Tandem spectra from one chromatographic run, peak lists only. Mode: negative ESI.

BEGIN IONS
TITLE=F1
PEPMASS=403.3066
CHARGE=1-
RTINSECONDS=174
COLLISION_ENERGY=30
87.112 22
97.874 25
116.972 47
129.050 21
185.198 26
403.309 100
END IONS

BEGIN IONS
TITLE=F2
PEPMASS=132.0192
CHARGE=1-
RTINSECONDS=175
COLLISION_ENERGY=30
73.286 26
77.013 100
91.029 58
END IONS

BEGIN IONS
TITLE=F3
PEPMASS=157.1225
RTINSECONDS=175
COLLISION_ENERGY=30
98.938 29
113.925 100
114.933 6
130.040 4
157.122 91
END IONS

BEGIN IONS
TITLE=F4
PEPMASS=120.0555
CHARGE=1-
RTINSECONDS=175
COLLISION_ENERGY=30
94.935 6
117.947 6
120.056 100
END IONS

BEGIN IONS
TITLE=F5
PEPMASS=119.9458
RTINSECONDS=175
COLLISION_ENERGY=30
79.029 92
113.853 100
END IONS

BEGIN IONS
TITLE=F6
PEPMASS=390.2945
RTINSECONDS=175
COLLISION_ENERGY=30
87.681 18
91.568 18
146.868 17
213.984 40
214.009 100
END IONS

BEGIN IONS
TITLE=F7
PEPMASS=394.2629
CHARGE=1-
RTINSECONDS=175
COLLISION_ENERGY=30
147.843 70
220.741 100
233.488 81
END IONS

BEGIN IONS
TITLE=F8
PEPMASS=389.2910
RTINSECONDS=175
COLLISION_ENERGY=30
72.684 64
98.370 55
141.632 60
220.671 61
220.692 100
384.825 59
END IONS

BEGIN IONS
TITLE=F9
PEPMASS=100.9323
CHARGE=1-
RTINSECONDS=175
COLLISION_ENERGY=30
99.925 65
100.932 100
END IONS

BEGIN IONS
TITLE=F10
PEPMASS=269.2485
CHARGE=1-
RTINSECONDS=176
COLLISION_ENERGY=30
269.216 4
269.249 100
END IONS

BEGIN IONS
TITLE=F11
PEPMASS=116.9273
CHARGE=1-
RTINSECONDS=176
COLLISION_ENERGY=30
99.925 21
116.927 100
END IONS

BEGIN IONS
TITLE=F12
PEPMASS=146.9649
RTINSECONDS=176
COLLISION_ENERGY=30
83.671 100
89.576 91
95.931 97
138.800 95
END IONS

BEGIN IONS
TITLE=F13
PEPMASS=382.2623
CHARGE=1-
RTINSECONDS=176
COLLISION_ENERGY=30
80.807 47
160.664 50
185.125 58
220.734 100
END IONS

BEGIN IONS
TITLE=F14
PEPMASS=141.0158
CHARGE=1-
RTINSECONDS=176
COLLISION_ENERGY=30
72.053 53
97.936 56
97.971 49
114.149 59
141.020 100
END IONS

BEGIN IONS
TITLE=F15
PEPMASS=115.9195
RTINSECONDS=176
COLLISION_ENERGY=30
89.013 46
99.925 26
115.919 100
END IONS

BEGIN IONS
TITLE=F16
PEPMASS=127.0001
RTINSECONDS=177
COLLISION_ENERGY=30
73.744 100
END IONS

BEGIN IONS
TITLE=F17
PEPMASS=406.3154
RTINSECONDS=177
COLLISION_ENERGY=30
72.655 57
119.945 70
172.736 61
220.728 100
314.386 52
END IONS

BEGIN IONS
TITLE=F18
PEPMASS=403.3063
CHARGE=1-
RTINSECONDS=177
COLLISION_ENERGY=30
78.894 88
80.980 89
99.012 88
110.092 90
119.083 89
202.046 87
207.990 86
243.035 87
300.183 100
370.108 92
END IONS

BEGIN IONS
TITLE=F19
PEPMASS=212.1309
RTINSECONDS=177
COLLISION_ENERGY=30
92.049 32
134.027 6
136.043 21
141.000 30
146.096 45
148.112 100
156.011 23
END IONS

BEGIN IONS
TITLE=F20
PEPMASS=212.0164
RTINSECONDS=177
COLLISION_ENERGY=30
92.049 27
136.043 21
141.001 28
146.096 43
148.112 100
156.011 21
212.013 7
END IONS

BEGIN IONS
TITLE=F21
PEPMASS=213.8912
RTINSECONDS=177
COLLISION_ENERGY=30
92.049 27
136.022 5
138.038 17
142.996 27
146.097 41
148.112 100
150.120 9
158.007 20
END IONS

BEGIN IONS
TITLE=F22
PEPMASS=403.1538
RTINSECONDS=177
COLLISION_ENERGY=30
84.691 31
108.686 25
159.326 26
208.298 24
217.582 100
END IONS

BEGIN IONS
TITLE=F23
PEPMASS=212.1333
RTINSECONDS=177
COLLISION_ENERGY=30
92.049 32
134.027 6
136.043 22
141.000 27
146.097 46
148.112 100
156.012 22
212.136 8
END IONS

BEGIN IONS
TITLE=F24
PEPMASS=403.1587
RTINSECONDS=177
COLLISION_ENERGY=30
83.868 51
116.971 100
135.833 46
282.032 48
354.260 59
END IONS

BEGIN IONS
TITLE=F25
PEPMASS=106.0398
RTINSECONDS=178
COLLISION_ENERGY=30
76.935 3
103.776 3
106.040 100
END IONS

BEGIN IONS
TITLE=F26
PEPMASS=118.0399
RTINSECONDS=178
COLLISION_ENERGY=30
87.954 9
91.029 41
100.924 64
112.035 8
118.040 100
END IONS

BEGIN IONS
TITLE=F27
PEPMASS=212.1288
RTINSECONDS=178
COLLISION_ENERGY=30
92.049 31
134.027 7
136.043 21
141.000 32
146.096 48
148.112 100
156.012 19
END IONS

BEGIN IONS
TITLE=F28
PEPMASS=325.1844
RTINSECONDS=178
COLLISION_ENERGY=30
128.008 1
161.009 6
183.012 2
325.184 100
END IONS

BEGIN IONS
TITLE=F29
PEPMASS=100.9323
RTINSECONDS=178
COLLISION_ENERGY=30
99.925 60
100.932 100
END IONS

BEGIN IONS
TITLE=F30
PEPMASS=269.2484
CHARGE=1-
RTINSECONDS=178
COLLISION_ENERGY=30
187.009 1
220.714 1
269.248 100
END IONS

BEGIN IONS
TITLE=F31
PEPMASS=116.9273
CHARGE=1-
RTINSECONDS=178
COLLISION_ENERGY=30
90.008 2
99.925 24
116.927 100
END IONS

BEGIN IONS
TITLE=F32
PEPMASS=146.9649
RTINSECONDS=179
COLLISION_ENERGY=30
73.065 91
74.046 86
79.907 100
80.007 85
81.114 94
107.115 99
109.939 89
117.144 90
122.006 92
END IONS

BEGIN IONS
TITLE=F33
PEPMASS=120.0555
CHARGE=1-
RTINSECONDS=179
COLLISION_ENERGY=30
82.885 5
86.322 7
108.373 5
120.056 100
END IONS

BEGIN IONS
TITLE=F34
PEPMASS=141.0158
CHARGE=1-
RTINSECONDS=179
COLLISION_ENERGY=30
83.368 49
141.019 100
END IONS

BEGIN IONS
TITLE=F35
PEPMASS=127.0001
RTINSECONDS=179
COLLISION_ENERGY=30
70.963 100
80.606 95
109.748 93
END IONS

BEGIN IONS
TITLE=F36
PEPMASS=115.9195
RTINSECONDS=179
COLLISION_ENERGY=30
80.041 5
89.013 45
99.925 23
115.920 100
END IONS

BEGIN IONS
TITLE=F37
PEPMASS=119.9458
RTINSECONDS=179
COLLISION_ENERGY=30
79.029 100
93.498 91
117.728 83
END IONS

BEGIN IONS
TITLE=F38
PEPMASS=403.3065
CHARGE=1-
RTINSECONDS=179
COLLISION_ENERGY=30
75.521 38
77.128 45
104.897 42
150.207 46
185.234 42
196.328 46
217.601 100
END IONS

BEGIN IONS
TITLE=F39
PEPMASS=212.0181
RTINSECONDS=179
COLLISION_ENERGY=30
92.049 32
136.043 23
141.001 31
146.096 43
148.112 100
156.012 23
END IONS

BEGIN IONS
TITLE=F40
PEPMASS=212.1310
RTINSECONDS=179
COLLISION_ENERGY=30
92.049 27
136.043 20
141.000 31
146.097 42
148.112 100
156.011 20
END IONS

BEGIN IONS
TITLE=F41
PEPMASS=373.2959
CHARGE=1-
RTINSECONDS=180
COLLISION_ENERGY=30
101.881 15
127.000 25
141.016 17
331.268 100
END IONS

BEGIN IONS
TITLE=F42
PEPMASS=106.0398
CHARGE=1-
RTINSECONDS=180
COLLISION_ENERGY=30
76.694 3
79.029 3
106.040 100
END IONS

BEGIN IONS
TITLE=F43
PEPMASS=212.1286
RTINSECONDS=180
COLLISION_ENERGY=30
92.049 26
134.027 5
136.043 25
141.000 33
146.097 44
148.112 100
156.012 21
END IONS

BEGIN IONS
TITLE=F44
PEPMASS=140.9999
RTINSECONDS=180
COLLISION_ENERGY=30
81.014 100
89.072 99
114.008 93
END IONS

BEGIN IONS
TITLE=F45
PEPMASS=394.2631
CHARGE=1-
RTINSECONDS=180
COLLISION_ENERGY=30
143.904 15
214.767 100
220.880 15
221.072 14
234.127 16
306.910 14
END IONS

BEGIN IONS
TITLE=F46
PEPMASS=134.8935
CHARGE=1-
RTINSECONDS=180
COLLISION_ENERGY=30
81.895 2
99.924 2
134.893 100
END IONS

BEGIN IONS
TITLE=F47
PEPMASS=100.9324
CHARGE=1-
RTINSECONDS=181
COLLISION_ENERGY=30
75.983 1
100.932 100
END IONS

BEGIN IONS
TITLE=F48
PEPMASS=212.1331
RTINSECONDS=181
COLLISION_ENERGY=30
92.049 29
134.027 7
136.043 22
141.000 31
146.097 46
148.112 100
156.012 21
212.134 7
END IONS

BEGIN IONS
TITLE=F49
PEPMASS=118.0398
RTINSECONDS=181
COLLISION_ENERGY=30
91.029 44
100.925 47
118.040 100
END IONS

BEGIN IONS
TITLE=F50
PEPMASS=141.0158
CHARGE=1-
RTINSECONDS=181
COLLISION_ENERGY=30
87.456 45
99.894 41
138.744 53
141.020 100
END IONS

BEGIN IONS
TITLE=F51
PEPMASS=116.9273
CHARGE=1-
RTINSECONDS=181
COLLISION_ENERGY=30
90.008 2
99.925 24
116.927 100
END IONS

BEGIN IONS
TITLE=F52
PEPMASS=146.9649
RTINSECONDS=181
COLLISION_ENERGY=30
79.910 85
81.869 81
83.916 100
91.993 77
107.854 88
114.133 77
115.025 93
135.880 74
140.932 84
141.086 92
END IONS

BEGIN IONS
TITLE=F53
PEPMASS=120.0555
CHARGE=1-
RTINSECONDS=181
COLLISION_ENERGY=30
71.711 6
90.646 7
120.056 100
END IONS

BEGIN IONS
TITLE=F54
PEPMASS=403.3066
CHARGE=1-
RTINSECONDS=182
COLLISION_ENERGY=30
163.843 16
218.751 22
225.286 20
403.307 100
END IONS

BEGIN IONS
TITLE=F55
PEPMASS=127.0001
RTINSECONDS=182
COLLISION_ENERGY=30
122.057 100
END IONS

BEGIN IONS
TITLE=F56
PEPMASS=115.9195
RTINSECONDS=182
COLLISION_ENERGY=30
89.013 36
99.924 12
115.920 100
END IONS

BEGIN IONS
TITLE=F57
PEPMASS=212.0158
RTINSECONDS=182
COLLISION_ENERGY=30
92.049 29
134.027 6
136.043 24
141.000 26
146.097 46
148.112 100
156.011 17
END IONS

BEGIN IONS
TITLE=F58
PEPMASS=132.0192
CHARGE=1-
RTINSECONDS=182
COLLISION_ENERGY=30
72.892 16
77.013 100
91.029 33
END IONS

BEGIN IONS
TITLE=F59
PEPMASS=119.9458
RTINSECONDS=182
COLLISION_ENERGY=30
79.317 100
END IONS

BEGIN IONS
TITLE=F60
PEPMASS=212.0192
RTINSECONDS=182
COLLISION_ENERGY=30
92.049 27
134.027 6
136.042 24
141.000 30
146.096 44
148.112 100
156.012 20
END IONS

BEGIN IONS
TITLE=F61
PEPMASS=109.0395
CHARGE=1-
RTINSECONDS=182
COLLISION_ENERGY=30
82.029 22
91.710 12
95.548 13
109.040 100
END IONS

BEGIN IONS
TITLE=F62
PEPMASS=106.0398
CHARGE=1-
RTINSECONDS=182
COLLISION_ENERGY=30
74.205 3
101.528 3
106.040 100
END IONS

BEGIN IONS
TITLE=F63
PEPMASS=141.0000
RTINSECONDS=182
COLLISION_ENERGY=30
114.009 100
115.121 100
132.059 98
END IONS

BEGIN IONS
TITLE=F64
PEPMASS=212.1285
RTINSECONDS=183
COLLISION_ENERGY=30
92.049 26
136.043 22
141.000 30
146.096 47
148.112 100
156.012 22
END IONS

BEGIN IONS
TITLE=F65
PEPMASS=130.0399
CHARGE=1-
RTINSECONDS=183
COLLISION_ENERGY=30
80.877 8
89.013 33
101.116 8
130.040 100
END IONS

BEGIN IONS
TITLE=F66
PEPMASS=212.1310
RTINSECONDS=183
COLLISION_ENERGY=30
92.049 31
136.043 22
141.001 33
146.096 44
148.112 100
156.011 20
END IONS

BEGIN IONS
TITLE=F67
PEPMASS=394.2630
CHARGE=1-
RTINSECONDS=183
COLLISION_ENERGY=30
95.884 82
112.753 77
122.403 77
220.709 100
260.629 84
290.982 72
END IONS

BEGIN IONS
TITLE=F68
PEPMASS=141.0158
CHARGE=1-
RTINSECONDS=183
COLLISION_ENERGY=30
73.484 55
100.869 66
141.020 100
END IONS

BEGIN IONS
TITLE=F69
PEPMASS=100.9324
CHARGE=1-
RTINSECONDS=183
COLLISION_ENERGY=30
99.925 77
100.932 100
END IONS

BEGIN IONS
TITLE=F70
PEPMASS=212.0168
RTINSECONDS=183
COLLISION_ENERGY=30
92.049 27
134.027 6
136.043 20
141.000 26
146.097 44
148.112 100
156.011 20
212.013 7
END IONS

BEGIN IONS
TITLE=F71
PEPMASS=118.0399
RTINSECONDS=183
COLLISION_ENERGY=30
91.029 40
100.925 47
118.040 100
END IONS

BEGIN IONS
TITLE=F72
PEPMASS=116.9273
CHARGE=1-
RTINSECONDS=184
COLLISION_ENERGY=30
90.008 1
99.925 22
116.927 100
END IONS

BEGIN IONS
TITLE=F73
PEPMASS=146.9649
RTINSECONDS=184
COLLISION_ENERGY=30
71.905 84
77.477 100
135.673 97
142.610 90
END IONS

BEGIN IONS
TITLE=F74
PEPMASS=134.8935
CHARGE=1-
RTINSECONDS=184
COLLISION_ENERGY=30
82.028 3
89.959 2
134.894 100
END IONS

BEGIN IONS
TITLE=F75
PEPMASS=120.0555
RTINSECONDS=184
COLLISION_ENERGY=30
72.876 3
73.879 4
76.007 4
93.009 4
95.063 4
120.056 100
END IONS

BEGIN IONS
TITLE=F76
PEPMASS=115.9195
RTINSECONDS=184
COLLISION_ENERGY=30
89.013 43
99.925 14
115.919 100
END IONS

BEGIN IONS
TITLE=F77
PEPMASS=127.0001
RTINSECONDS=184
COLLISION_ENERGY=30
78.396 100
END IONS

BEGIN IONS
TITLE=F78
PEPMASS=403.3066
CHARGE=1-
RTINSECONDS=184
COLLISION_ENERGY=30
90.068 9
116.971 41
141.076 11
225.239 9
246.999 10
270.059 10
403.311 100
END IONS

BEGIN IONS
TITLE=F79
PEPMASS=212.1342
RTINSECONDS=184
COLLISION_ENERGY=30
92.049 27
134.027 6
136.043 21
141.000 28
146.097 43
148.112 100
156.011 20
212.135 7
END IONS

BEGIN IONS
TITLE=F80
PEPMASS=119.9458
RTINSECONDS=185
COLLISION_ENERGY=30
79.029 100
96.994 78
END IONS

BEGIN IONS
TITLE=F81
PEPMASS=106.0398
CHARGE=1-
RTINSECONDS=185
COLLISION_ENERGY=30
72.079 3
83.972 2
89.874 2
92.029 3
93.897 3
98.858 3
106.040 100
END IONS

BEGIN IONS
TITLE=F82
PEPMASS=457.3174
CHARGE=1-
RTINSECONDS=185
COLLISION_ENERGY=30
70.761 40
72.973 47
143.302 41
157.884 43
217.609 100
END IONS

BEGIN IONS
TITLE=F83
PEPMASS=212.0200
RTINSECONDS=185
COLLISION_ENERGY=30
92.049 29
134.027 6
136.043 22
141.000 34
146.097 44
148.112 100
156.011 21
END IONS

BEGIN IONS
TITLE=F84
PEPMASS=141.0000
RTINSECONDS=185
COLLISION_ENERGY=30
141.019 100
141.045 78
END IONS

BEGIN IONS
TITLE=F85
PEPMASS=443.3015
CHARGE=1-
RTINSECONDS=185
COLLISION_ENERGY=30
76.840 20
124.100 19
129.042 19
153.169 20
215.682 100
END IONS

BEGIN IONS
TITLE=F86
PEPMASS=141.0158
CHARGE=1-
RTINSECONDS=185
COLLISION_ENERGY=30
114.009 23
129.982 22
141.020 100
END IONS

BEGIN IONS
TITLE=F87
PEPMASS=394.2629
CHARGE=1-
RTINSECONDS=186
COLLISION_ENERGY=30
104.893 100
137.952 85
272.705 91
END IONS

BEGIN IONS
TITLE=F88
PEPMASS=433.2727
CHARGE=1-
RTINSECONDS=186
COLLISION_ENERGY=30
75.052 6
78.071 6
127.001 42
283.264 100
351.253 47
365.268 15
END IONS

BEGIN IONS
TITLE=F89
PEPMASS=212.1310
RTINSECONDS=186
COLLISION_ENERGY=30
92.049 33
134.027 5
136.043 23
141.000 35
146.096 48
148.112 100
156.012 26
END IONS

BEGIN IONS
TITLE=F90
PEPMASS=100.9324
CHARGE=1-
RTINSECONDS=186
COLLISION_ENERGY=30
99.925 57
100.932 100
END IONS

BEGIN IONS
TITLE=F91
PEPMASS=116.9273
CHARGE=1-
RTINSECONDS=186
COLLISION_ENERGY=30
99.925 23
116.927 100
END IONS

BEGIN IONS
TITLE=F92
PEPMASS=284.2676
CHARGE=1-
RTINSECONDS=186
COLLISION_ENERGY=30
71.065 1
71.070 1
284.268 100
END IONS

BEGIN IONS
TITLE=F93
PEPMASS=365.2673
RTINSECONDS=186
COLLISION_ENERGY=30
283.264 100
365.267 20
END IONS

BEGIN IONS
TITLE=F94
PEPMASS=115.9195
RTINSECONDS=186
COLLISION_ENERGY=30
89.014 29
99.925 29
115.920 100
END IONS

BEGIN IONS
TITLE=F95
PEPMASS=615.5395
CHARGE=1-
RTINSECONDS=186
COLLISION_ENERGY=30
283.264 100
END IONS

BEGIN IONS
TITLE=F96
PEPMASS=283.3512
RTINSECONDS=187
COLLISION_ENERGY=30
283.170 1
283.189 1
283.264 100
283.323 1
283.338 1
END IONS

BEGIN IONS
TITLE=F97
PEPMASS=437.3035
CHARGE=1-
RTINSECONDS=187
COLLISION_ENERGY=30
177.964 8
196.678 8
212.785 100
295.680 8
END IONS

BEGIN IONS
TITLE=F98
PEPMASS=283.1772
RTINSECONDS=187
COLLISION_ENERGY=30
283.171 1
283.189 1
283.264 100
283.322 1
283.338 1
END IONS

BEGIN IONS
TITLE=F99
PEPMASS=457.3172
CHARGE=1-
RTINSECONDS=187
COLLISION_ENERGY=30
72.725 65
220.176 100
268.878 81
END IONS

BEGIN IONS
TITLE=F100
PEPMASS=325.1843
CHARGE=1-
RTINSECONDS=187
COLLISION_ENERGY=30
183.013 3
230.213 1
282.820 1
325.185 100
END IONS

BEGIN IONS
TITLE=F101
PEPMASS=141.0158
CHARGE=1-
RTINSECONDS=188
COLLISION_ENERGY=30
77.095 29
114.008 31
141.019 100
END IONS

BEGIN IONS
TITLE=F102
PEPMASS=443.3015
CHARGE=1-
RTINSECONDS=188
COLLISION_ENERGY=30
77.156 14
90.208 14
107.967 17
112.872 19
153.421 14
160.377 15
180.677 17
213.747 100
END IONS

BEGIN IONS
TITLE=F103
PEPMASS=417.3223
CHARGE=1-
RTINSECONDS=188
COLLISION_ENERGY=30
213.886 100
237.086 16
383.378 20
END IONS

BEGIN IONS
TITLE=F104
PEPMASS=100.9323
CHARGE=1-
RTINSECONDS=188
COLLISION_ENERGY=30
99.925 57
100.932 100
END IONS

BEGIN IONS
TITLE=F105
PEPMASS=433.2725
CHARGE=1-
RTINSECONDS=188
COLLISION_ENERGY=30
127.000 30
127.036 5
213.965 28
213.990 9
233.271 5
283.264 100
351.253 44
365.266 21
397.309 7
END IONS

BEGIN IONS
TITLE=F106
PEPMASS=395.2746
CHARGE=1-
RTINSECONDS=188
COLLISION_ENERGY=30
100.684 21
132.273 22
143.718 17
213.972 100
213.997 62
224.441 20
END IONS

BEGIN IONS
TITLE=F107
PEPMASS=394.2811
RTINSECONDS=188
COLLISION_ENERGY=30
89.404 79
148.877 72
220.684 100
362.989 74
END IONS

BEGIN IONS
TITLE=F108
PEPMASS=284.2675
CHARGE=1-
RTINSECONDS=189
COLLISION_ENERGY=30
71.065 1
284.268 100
END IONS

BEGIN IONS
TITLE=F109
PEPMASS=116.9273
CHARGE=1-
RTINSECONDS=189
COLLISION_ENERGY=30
99.925 22
116.927 100
END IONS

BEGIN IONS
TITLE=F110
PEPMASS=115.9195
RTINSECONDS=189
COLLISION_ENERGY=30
89.013 33
99.925 22
115.920 100
END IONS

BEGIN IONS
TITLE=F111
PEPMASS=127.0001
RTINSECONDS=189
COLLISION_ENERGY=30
90.916 100
END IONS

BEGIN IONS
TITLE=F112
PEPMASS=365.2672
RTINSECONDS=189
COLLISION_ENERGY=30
213.967 5
213.992 7
283.264 100
365.266 29
END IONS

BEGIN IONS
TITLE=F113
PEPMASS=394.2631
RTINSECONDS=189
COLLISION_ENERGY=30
90.567 25
96.762 22
125.234 22
146.244 19
217.676 100
266.038 23
END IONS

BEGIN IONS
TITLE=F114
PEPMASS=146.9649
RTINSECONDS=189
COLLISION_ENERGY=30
77.002 100
138.756 88
END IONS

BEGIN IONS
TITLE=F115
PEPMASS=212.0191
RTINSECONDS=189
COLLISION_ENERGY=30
92.049 26
136.043 21
141.000 29
146.097 46
148.112 100
156.012 24
END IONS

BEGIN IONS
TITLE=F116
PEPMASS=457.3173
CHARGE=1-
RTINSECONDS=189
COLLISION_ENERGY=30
100.933 25
115.920 100
116.927 39
139.938 19
172.954 38
240.002 16
299.895 18
336.323 16
434.809 18
END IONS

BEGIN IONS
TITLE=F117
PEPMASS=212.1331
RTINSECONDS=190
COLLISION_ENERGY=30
92.049 27
136.043 21
141.001 29
146.097 43
148.112 100
156.012 18
END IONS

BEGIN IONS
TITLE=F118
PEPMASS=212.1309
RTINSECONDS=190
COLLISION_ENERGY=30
92.049 33
136.042 23
141.000 30
146.096 48
148.112 100
156.011 19
END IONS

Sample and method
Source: Homo sapiens
Mass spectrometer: Thermo Q Exactive HF hybrid Orbitrap
Study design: Human iPSC-derived cardiomyocytes with HADHA mutation or knockout were compared with wild type after fatty acid supplementation. Untargeted lipidomics was used to study fatty acid oxidation defects and cardiolipin remodeling.
Sample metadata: method: reversed phase C18, negative mode; mass range: lowmz; genotype: wild type; time: 12 days; material: iPSC-derived cardiomyocytes; treatment: fatty acid supplementation
Data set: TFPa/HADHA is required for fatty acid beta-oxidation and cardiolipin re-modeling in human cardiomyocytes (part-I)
